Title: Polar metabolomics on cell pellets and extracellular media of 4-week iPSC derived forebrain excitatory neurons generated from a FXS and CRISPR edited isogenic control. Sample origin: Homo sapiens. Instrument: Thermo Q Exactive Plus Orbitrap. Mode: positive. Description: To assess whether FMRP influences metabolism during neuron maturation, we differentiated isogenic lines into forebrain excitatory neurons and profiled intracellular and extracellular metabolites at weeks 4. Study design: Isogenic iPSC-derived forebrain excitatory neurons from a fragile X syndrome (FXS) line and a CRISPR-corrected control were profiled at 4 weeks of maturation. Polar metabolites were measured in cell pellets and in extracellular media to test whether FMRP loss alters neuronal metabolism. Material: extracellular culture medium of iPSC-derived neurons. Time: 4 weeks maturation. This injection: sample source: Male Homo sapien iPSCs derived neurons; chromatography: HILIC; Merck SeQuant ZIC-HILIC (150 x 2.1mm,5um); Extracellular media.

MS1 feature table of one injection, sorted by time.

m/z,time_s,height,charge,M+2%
424.115,463,3.4e5,1,-
261.088,463,3.0e5,-,-
120.108,463,2.1e5,-,-
455.186,463,2.1e5,-,-
212.085,463,1.9e5,-,-
375.117,463,1.8e5,-,-
565.156,463,1.6e5,-,-
277.062,463,1.0e5,-,-
173.041,463,9.6e4,-,-
162.076,463,8.3e4,-,-
418.111,463,7.8e4,-,-
240.181,463,7.3e4,-,-
180.045,463,7.2e4,-,-
91.095,463,5.4e4,-,-
214.067,464,6.7e5,1,14
115.087,464,6.6e5,-,-
341.174,464,6.2e5,-,-
194.085,464,4.0e5,-,-
283.075,464,3.0e5,-,-
172.116,464,2.5e5,-,-
74.058,464,2.2e5,-,-
199.108,464,1.0e5,-,-
263.081,464,9.9e4,-,-
160.097,464,8.9e4,-,-
265.139,464,8.8e4,-,-
196.039,464,8.5e4,-,-
183.161,464,6.8e4,-,-
213.091,465,7.0e5,-,-
98.061,465,6.9e5,-,-
380.151,465,6.7e5,-,-
314.138,465,3.6e5,-,-
111.075,465,2.8e5,-,-
299.053,465,2.8e5,-,-
235.072,465,2.6e5,-,-
396.129,465,2.3e5,-,-
152.082,465,2.0e5,-,-
214.012,465,1.9e5,-,-
103.053,465,1.7e5,-,-
414.101,465,1.6e5,-,-
381.079,465,1.5e5,-,-
